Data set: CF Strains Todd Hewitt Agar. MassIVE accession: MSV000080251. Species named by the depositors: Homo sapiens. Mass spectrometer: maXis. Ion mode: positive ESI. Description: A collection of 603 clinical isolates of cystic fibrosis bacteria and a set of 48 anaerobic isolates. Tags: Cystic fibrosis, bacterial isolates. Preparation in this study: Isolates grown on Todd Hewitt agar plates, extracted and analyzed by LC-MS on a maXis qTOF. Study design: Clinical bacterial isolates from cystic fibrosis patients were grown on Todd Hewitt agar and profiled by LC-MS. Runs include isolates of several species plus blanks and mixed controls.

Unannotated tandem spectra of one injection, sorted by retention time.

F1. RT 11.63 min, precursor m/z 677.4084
**above 40% of base peak** 677.410
**10-40%** 121.065 161.021 226.953 233.177 247.193 270.974 314.984 342.203 371.161 374.179 381.195 525.299 552.328 559.547 639.017 672.913 675.444
**below 10%** 117.093 176.060 216.922 284.822

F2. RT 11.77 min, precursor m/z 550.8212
**above 40% of base peak** 550.821
**10-40%** 135.051 210.128 219.096 227.036 234.831 244.028 287.250 327.306 339.310 343.251 384.327 415.293 480.964 483.129 507.702 529.805 547.524 548.516 548.799
**below 10%** 141.029 383.347

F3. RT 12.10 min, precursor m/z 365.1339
**above 40% of base peak** 71.913 87.043 90.974 98.099 140.964 158.962 162.046 176.068 184.891 209.089 240.969 303.036 305.151 324.320 345.283 350.318 363.185

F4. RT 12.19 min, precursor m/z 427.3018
**above 40% of base peak** 427.305
**10-40%** 90.976 163.050 169.114 177.053 180.183 184.208 207.996 251.283 299.001 299.115 338.664 351.101 371.158 424.347 425.257 425.356
**below 10%** 226.950 258.183 309.280 424.445 425.154

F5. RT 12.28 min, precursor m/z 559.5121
**above 40% of base peak** 557.487 559.510
**10-40%** 87.047 111.092 134.996 181.950 216.922 222.974 226.940 227.254 251.136 263.018 315.674 336.885 390.336 464.451 493.321 494.054 508.721 515.313 556.481 557.437

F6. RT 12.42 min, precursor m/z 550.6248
**above 40% of base peak** 550.623
**10-40%** 151.912
**below 10%** 45.954 101.025 132.096 158.963 188.102 227.179 231.109 243.943 268.292 286.995 288.935 300.355 415.107 425.208 432.478 483.021 503.234 514.386 530.832 547.340

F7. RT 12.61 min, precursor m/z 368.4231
**above 40% of base peak** 368.422
**10-40%** 324.326
**below 10%** 85.030 113.043 126.140 135.000 157.087 167.923 176.144 177.066 181.192 183.183 184.180 226.964 236.096 268.889 329.116 330.300 335.723 349.317 351.144 366.906

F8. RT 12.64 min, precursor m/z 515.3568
**above 40% of base peak** 515.358
**10-40%** 102.093 135.004 142.155 142.945 162.052 175.037 176.060 184.881 243.935 256.264 257.284 283.261 284.273 284.913 312.038 338.214 368.105 372.169 412.284 471.266 512.507

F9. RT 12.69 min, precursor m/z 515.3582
**above 40% of base peak** 515.358
**10-40%** 90.978 121.061 125.117 135.020 158.966 176.066 178.074 185.888 200.976 212.059 213.007 216.920 304.969 311.285 405.396 465.374 469.321 470.086 475.272 513.261 513.421

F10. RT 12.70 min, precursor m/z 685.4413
**above 40% of base peak** 683.437 685.445
**10-40%** 132.993 135.002 158.970 206.141 238.966 242.287 294.937 329.170 336.128 336.988 340.886 392.949 400.409 424.157 425.111 552.505 665.461 667.329 682.602 683.633

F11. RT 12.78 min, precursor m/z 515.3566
**above 40% of base peak** 515.354
**10-40%** 80.950 107.968 144.086 162.051 175.955 184.898 226.954 256.263 266.744 284.258 291.284 308.984 327.987 337.140 344.989 385.184 412.276 443.314 469.328 512.523 513.407

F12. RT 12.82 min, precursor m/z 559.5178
**above 40% of base peak** 158.963 559.522
**10-40%** 90.974 107.090 111.118 156.995 176.059 226.951 229.007 271.951 277.983 283.265 284.098 298.971 311.291 311.357 344.126 385.176 516.373 516.534 557.465 557.706

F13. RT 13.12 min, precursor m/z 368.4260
**above 40% of base peak** 368.428
**10-40%** 324.325 325.334
**below 10%** 82.907 107.084 110.000 111.116 172.096 183.184 184.169 184.887 187.034 230.044 271.175 324.200 326.326 326.919 327.304 339.353 364.003

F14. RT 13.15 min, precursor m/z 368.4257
**above 40% of base peak** 368.425
**10-40%** 324.326 325.336
**below 10%** 75.977 123.119 132.899 150.108 165.072 172.051 184.886 189.114 213.108 225.217 242.221 249.798 252.116 254.124 289.204 307.135 330.244 357.248 360.846

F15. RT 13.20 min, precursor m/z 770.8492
**above 40% of base peak** 226.950 362.923
**10-40%** 158.965 226.981 294.933 430.913
**below 10%** 98.922 159.965 172.916 174.150 183.221 200.953 227.051 227.952 239.117 255.935 320.856 422.876 498.898 526.920 582.881 640.850

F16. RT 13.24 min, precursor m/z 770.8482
**above 40% of base peak** 226.952
**10-40%** 90.977 122.939 158.963 185.161 195.036 205.161 227.000 228.960 256.954 293.927 294.940 362.926 383.292 430.912 431.917 436.341 495.908 514.789 634.870 654.047 686.447

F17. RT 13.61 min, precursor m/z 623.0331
**above 40% of base peak** 135.970 149.018 216.934 248.109 250.938 291.951 318.982 325.122 328.900 470.138 471.212 477.816 490.796 492.299 494.078 503.530 518.802 532.686 540.002 571.325 580.810 623.034

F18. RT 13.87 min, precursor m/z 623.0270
**above 40% of base peak** 86.100 186.981 236.977 418.885 440.872 443.522 450.993 466.916 471.079 484.917 488.870 489.239 494.901 506.784 514.569 515.778 517.468 520.865 532.779 537.990 548.932 623.028

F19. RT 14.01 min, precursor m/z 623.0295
**above 40% of base peak** 182.158 186.186 204.900 245.947 249.898 255.961 279.998 290.008 313.123 314.049 328.984 330.919 370.924 420.787 422.244 449.504 466.392 498.934 517.821 540.002 544.080 623.030
